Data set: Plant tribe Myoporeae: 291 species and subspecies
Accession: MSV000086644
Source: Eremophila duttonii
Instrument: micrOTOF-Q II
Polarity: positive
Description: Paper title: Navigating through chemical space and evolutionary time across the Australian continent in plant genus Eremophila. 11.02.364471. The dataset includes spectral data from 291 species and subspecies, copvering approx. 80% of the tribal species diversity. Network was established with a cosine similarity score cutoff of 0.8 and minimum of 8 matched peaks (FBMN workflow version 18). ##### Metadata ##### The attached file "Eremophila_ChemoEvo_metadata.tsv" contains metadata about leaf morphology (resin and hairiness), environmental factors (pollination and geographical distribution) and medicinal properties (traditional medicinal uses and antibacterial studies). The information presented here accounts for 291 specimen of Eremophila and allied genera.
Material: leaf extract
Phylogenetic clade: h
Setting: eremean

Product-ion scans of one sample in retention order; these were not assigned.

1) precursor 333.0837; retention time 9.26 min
81.0661	5
83.0459	7
137.0555	8
145.0275	15
161.0756	5
168.0033	14
173.0970	5
177.0521	29
177.0880	7
183.0291	100
184.0313	9
190.1323	5
192.1028	10
193.0847	5
197.0494	5
209.0329	5
210.1120	5
227.0591	5
235.0926	5
237.9631	5
238.1106	9
243.1306	6

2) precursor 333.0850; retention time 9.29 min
91.0517	3
109.1103	4
128.0637	3
137.0499	3
145.0315	14
157.0639	4
163.0775	4
164.0721	3
168.0058	21
169.0068	6
177.0583	22
177.1212	3
178.0467	3
183.0291	100
184.0330	7
187.0794	6
192.1005	11
197.0471	18
227.0622	4
238.1093	9

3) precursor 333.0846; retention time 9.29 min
83.0475	4
137.0590	4
138.0601	4
145.0287	11
150.0668	3
163.0337	4
164.0143	3
168.0051	18
169.0100	5
177.0561	28
178.0569	4
182.0155	8
183.0282	100
184.0410	9
185.0329	4
192.1029	5
197.0444	17
198.0499	5
227.0537	3
238.1093	5

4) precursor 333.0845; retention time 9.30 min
137.0657	3
145.0290	14
163.0398	6
168.0058	22
177.0547	39
183.0286	100
184.0315	11
192.1010	4
197.0456	31
198.0454	4
238.1065	6
238.1408	3

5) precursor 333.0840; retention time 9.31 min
117.0345	3
137.0599	3
145.0259	16
151.0701	3
163.0388	4
168.0044	22
169.0126	4
177.0547	22
178.0635	3
182.0224	5
183.0279	100
184.0343	11
197.0449	38

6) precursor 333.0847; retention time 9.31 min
83.0496	3
145.0273	19
150.0667	4
163.0424	7
168.0050	19
169.0144	3
177.0569	32
178.0524	5
182.0201	5
183.0293	100
183.1024	4
184.0366	6
187.0838	5
189.0872	3
197.0455	41
209.0496	3

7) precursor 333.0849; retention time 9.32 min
145.0282	12
163.0402	5
168.0051	20
169.0071	3
177.0551	33
182.0195	5
183.0303	100
184.0321	7
197.0446	39
209.0463	4

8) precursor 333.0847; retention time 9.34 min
137.0614	4
145.0253	11
150.0673	3
163.0372	7
168.0051	18
169.0147	3
177.0549	35
178.0589	4
182.0203	4
183.0288	100
184.0320	13
197.0453	37
198.0495	3
209.0432	3

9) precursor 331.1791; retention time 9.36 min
69.0340	7
97.0644	6
125.0983	5
137.0565	7
145.0298	10
157.0645	17
163.0380	15
168.0061	17
177.0569	31
183.0298	100
184.0319	6
187.0733	12
187.1119	8
193.1026	6
197.0444	66
201.0891	9
209.0947	6
211.1110	7
227.1029	10
229.1246	22
230.1309	7
245.1178	6

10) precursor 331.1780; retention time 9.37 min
69.0362	13
97.0688	11
125.0955	17
145.0261	12
157.0650	28
163.0377	10
168.0084	11
171.0750	15
177.0534	25
183.0292	100
187.0786	23
193.0974	11
197.0437	36
201.0901	12
209.0955	20
211.1091	21
215.1087	9
221.0970	10
227.1220	17
229.1192	37
230.1273	12
245.1221	12

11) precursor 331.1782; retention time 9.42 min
69.0329	31
81.0716	13
93.0685	15
97.0671	15
125.0963	24
157.0627	54
171.0849	15
175.0764	21
181.1008	18
183.0281	15
185.0967	14
187.0751	58
188.0781	14
197.0424	39
201.0889	17
209.0955	44
211.1141	30
221.0910	19
227.1049	38
229.1215	100
245.1152	21
315.0514	14

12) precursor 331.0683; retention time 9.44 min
69.0352	22
69.0678	17
129.0693	18
157.0658	46
171.0771	21
175.0749	18
187.0765	27
187.1101	15
189.0959	14
197.0472	29
197.0939	18
209.0987	29
211.1115	28
213.0906	14
221.0994	17
227.1049	22
229.1217	100
245.1183	16
270.0464	15
315.0461	37
315.1952	14
316.0609	29

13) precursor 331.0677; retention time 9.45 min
69.0317	25
129.0696	23
157.0677	39
175.0775	20
185.0918	17
187.0742	37
189.0893	26
193.0988	22
197.0439	52
201.0909	30
209.0958	48
211.1056	35
215.1079	16
221.0966	21
227.1140	23
229.1208	100
230.1255	17
270.0547	28
315.0523	71
315.1095	25
315.2166	16
316.0527	70

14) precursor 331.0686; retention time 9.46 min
69.0327	56
69.0683	22
97.0606	37
137.0602	22
157.0617	84
167.0672	26
187.0718	51
197.0439	68
197.0948	20
201.0862	43
209.0951	24
211.1196	43
227.1035	53
229.1228	100
239.1002	29
245.1161	25
270.0514	40
277.1623	30
287.0435	23
315.0521	80
316.0549	58
317.0638	21

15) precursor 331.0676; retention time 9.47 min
69.0346	20
95.0847	16
129.0675	16
157.0635	55
175.0765	17
183.0322	15
187.0770	23
189.0925	17
197.0484	29
209.0986	25
211.1192	18
215.1075	16
227.1041	32
229.1231	72
230.0609	16
230.1192	17
239.1161	19
245.1152	33
270.0531	38
301.0298	24
315.0497	100
316.0580	94

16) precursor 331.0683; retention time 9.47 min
95.0867	20
125.0926	11
157.0666	26
157.1015	11
175.0727	17
187.0754	24
195.1440	11
197.0460	33
197.0912	16
209.0936	30
211.1097	26
213.0921	12
214.0972	15
215.1021	20
227.1187	21
229.1214	87
245.1140	33
258.1150	14
270.0551	32
315.0524	100
316.0625	59
317.0620	14

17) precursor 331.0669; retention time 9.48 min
69.0337	12
125.0942	19
157.0718	16
175.0754	13
181.0984	15
187.0773	17
197.0427	29
201.0928	15
209.0983	15
217.1210	17
227.1021	23
229.1199	62
245.1155	23
253.1245	13
257.1156	12
270.0440	27
297.1845	14
301.0336	16
315.0452	100
315.2109	18
316.0557	43
317.0599	13

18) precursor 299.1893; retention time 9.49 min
168.0015	4
177.0820	3
201.0966	11
243.1414	5
253.3195	3
257.1689	4
258.0601	5
286.0476	100
287.0479	13

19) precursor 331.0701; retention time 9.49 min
69.0299	20
157.0646	18
163.0650	18
183.0353	22
187.0723	17
197.0459	45
197.0964	18
201.1012	22
209.0946	18
211.1143	33
214.1528	16
217.1275	16
227.1084	65
229.1192	100
245.1185	45
270.0508	39
286.0481	24
297.1812	16
315.0462	93
315.2171	35
316.0589	77
317.0633	29

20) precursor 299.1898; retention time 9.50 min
177.0945	4
188.0878	4
201.0938	14
203.1056	3
243.1387	4
244.1313	3
258.0480	4
286.0482	100
287.0520	7

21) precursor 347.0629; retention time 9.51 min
83.0710	7
107.0860	7
119.0868	7
121.1005	6
126.9882	6
127.0400	11
145.0933	6
165.0493	5
183.0280	79
184.0309	7
207.1083	7
211.0236	100
212.0308	8
217.1356	5
227.1127	8
245.1184	5
248.1186	5
256.1035	6
262.1286	7
301.1671	5
331.0164	5

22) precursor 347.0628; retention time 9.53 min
81.0704	3
99.0449	5
127.0432	8
131.0577	3
171.1416	3
183.0285	75
184.0289	9
211.0232	100
212.0281	14
223.1150	3
227.1058	7
229.0289	5
229.0986	4
243.1129	3
245.1216	4
329.1783	4

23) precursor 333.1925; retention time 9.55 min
71.0476	16
109.1000	31
123.1165	17
127.1121	18
129.0681	18
157.0654	62
171.0813	21
175.0714	14
181.0918	10
187.0765	38
189.0921	11
195.1161	11
201.0884	13
209.0956	23
211.1119	23
214.0975	11
223.1084	22
227.1057	25
229.1238	100
230.1268	17
297.1819	15
331.0913	13

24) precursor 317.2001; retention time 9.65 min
81.0679	18
95.0840	9
109.1015	31
123.1165	9
137.0576	11
151.0733	13
159.0817	17
160.0803	7
171.0755	7
173.0998	9
177.0918	100
178.0925	12
178.1275	7
189.0926	13
191.1078	17
197.1309	7
201.0918	8
213.1214	15
217.1237	8
218.1254	8
225.1267	8
243.1366	15

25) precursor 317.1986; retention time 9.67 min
67.0503	12
79.0532	9
81.0681	10
107.0862	6
109.1045	21
137.0585	15
151.0749	12
159.0825	20
171.0841	6
173.0926	9
175.0796	9
177.0908	100
178.0997	8
189.0923	12
191.1061	13
197.1302	5
201.0962	9
215.1155	10
217.1181	11
225.1272	12
229.1270	9
243.1391	15

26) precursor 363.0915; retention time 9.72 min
212.0326	19
227.0569	100
228.0559	8
285.0543	5
303.1188	4
331.0504	3
345.0643	6
346.0696	59
347.0722	32
348.0708	3
361.0914	58

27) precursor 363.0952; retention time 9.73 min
212.0331	10
227.0559	100
228.0578	9
346.0724	15
347.0728	7
361.0911	16

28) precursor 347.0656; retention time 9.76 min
163.0707	4
183.0286	9
211.0193	14
221.0806	4
227.0873	5
229.1147	4
235.0678	4
248.0590	4
259.1525	4
268.0236	4
285.1791	4
317.0356	5
318.0291	6
331.0523	5
332.0529	100
333.0578	9
334.0589	4

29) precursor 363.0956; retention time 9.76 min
212.0315	11
227.0558	100
228.0591	10

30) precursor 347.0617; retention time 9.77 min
67.0544	4
203.0722	3
211.0289	8
317.0432	5
318.0525	5
331.0554	6
332.0541	100
333.0602	15
334.0602	4

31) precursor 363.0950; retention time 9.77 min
212.0326	10
227.0557	100
228.0585	11

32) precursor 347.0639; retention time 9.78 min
211.0279	6
287.0487	4
332.0542	100
333.0529	16
334.0608	3

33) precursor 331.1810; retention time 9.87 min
81.0686	3
163.0711	6
173.0939	3
176.0996	3
177.1118	4
189.0978	4
205.0932	5
213.0903	11
228.1101	4
229.1210	8
231.0943	4
240.0994	5
241.1563	4
245.1565	5
257.1250	8
269.1460	8
269.1772	7
313.1053	4
313.1765	10
316.0601	100
317.0591	26
318.0568	5

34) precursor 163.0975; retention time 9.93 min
77.0388	12
95.0510	13
107.0500	100
108.0545	11
115.0464	5

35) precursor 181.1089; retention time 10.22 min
67.0525	18
69.0703	9
77.0389	14
79.0540	27
81.0693	21
83.0562	10
91.0556	32
93.0711	60
95.0851	32
105.0694	37
107.0849	100
108.0872	13
109.0986	9
117.0734	11
119.0867	15
121.0620	15
121.1003	37
135.1172	38
136.1224	12
139.0745	11
145.1007	25
163.1118	21

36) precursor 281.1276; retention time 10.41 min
69.0749	6
83.0147	9
83.0483	100
84.0510	11
97.0617	6
110.1213	8
181.0952	5
195.1177	6
197.1337	12
199.1099	6

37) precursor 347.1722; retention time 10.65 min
109.1021	100
110.1025	10
121.1009	20
157.0639	9
173.0832	8
189.0968	11
193.0851	22
203.0637	9
205.0876	10
209.0954	10
211.1012	11
215.0916	8
217.0865	15
229.1200	14
241.1135	9
243.1027	16
244.1246	9
261.1150	13
301.1743	9
311.1537	10
313.1792	8
329.1783	20

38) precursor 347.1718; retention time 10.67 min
67.0543	14
81.0691	5
95.0859	4
107.0846	8
109.1017	100
110.1060	8
121.1020	4
173.0585	6
175.0746	11
187.0739	5
193.0849	15
194.0898	4
203.0702	6
215.0712	5
227.0647	5
229.0869	5
245.0833	7
255.0906	4
281.1527	4
283.1619	4
301.1776	5
329.1786	4

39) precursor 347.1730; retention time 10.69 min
67.0545	14
81.0707	4
107.0867	5
109.1011	100
110.1071	6
121.1008	4
173.0603	4
175.0780	4
177.0534	4
187.0756	4
191.0698	5
193.0855	15
199.0762	5
201.0892	4
203.0705	5
205.0820	4
217.0831	5
229.0848	4
231.0977	4
245.0811	5
311.1602	6
329.1732	5

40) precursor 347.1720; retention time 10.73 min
67.0545	7
69.0672	7
81.0693	4
93.0679	5
95.0835	4
107.0849	6
109.1015	100
110.1054	12
121.1002	6
175.0726	3
187.0773	5
193.0887	11
205.0831	4
217.0857	4
227.0816	4
229.0890	4
245.0824	4
281.1551	4
298.1786	4
299.1581	4
301.1837	4
311.1644	4

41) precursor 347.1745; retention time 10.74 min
67.0539	12
81.0695	4
109.1017	100
110.1070	9
121.1019	6
157.0642	4
171.0761	4
175.0777	5
187.0787	5
193.0863	12
201.0932	6
203.1038	5
205.0886	4
211.0721	4
217.0849	7
225.0892	4
229.1135	5
239.1032	4
245.0749	5
245.1099	5
311.1726	5
329.1772	7

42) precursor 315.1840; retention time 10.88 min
69.0334	34
71.0468	9
97.0662	17
105.0681	7
109.1045	12
125.0943	29
129.0685	14
131.0836	14
151.0784	13
157.0638	29
159.0792	28
175.0767	55
176.0794	13
177.0916	100
203.1095	10
205.1402	8
223.1190	8
229.1261	12
231.1318	13
239.1620	9
241.1220	8
242.1362	9

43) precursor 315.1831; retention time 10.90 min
69.0328	38
81.0697	8
97.0639	8
107.0870	8
109.1022	8
125.0976	14
126.0984	9
129.0677	15
137.0591	14
157.0623	13
159.0836	20
173.0898	11
175.0759	58
176.0728	13
177.0915	100
178.0981	12
189.0968	12
213.1298	32
229.1244	9
231.1317	11
239.1230	9
241.1235	10

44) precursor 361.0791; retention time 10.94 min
99.0421	5
127.0418	6
151.0719	6
165.0608	6
183.0264	49
211.0245	100
212.0311	11
227.0520	7
229.0272	5
241.1189	5

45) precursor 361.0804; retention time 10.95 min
85.0265	4
110.9713	4
127.0391	11
183.0302	46
184.0319	6
211.0253	100
212.0289	4
227.0564	4
331.0378	4
353.0573	4

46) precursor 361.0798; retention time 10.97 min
99.0432	6
127.0370	12
183.0304	49
184.0338	6
189.0965	4
211.0240	100
212.0280	6
213.0220	4
227.0827	4
259.0777	5
283.1021	4
343.3228	3
347.0327	3

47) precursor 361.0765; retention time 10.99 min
99.0510	4
127.0364	8
127.0645	3
151.0788	4
157.1350	4
183.0287	44
184.0340	7
211.0245	100
212.0249	10
221.0849	4
225.0920	4
227.0660	11
247.1231	5
249.1312	4
254.1282	5
277.1596	4
316.1800	4

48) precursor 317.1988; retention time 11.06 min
69.0712	5
71.0501	15
81.0679	6
109.1022	10
110.0987	5
127.1102	25
137.0664	5
151.0811	6
159.0827	30
163.0805	5
177.0914	100
178.0994	7
191.1070	6
199.1116	5
201.0905	6
201.1501	5
203.1100	5
213.1290	10
219.1345	5
225.1200	5
231.1348	8
242.1697	5

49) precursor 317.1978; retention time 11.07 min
71.0487	19
99.0764	5
109.1008	16
123.1140	4
127.1132	21
131.0892	8
137.0609	7
151.0745	9
159.0865	11
175.0738	9
175.1056	5
177.0901	100
178.0958	12
189.0906	8
191.1080	10
213.1259	16
213.1740	6
217.1114	5
219.1346	6
219.1738	5
231.1346	5
244.1422	4

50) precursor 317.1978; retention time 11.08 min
69.0705	7
71.0496	23
109.1036	9
127.1108	21
131.0825	9
151.0783	6
159.0786	37
171.0818	8
177.0905	100
178.0975	21
189.0915	11
191.1028	6
201.0958	4
203.1043	6
213.1271	18
215.1073	5
217.1263	4
219.1482	7
225.1199	7
231.1407	11
243.1415	6
317.1998	4

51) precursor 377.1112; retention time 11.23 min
212.0332	11
227.0556	100
228.0617	13

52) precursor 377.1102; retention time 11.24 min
212.0308	11
227.0552	100
228.0590	10

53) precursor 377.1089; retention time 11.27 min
212.0300	11
227.0553	100
228.0587	10

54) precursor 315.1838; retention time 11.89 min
109.1009	12
187.0751	9
195.1160	39
196.1212	12
197.0940	7
201.0876	10
201.1287	7
213.0898	9
214.0937	6
215.1105	11
217.1275	6
223.1117	60
224.1148	14
226.0918	13
227.1022	6
228.1203	7
229.1190	15
239.1042	6
241.1240	100
242.1236	26
243.1372	7
255.1298	6

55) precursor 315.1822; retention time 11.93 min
109.1033	11
137.1305	6
157.0616	6
157.0895	7
189.0905	9
195.1154	31
196.1217	9
201.0876	14
213.0906	7
213.1543	8
214.0925	6
215.1212	8
223.1134	40
224.1229	10
227.1031	7
229.1164	7
239.1272	7
241.1223	100
242.1268	8
243.1381	17
244.1350	10
297.2022	12

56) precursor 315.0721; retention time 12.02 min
81.0671	12
109.1026	5
131.0865	6
157.0636	10
159.0818	6
177.1057	6
183.1160	5
185.0945	5
187.0732	5
189.0868	4
197.0974	6
241.1211	11
242.1198	7
243.1380	5
257.1491	6
297.1848	11
300.0639	100
301.0575	11

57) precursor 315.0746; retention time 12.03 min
81.0700	5
97.1007	3
107.0867	5
109.1026	8
119.0899	3
151.0750	4
157.0635	4
159.1070	4
168.0006	7
189.0904	4
195.1165	4
199.1387	4
201.0966	9
211.1095	4
215.1062	4
216.1133	4
223.1113	3
229.1146	6
241.1259	14
243.2453	3
300.0650	100
301.0634	16

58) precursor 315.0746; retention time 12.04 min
171.0825	3
209.0930	4
241.1233	6
242.1440	3
300.0635	100
301.0661	14

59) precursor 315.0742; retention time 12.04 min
168.0039	4
241.1226	5
300.0652	100
301.0652	20

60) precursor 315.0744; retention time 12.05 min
168.0055	6
177.0877	4
300.0646	100
301.0668	17

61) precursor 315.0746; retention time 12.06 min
168.0071	5
177.0907	3
201.0906	6
241.1228	5
300.0636	100
301.0687	21
302.0685	3

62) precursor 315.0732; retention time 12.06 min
168.0061	5
241.1232	6
300.0626	100
301.0664	16
302.0707	4

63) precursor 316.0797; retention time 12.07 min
109.1010	4
168.0073	4
211.1068	3
241.1230	6
300.0634	100
301.0677	16
302.0665	4
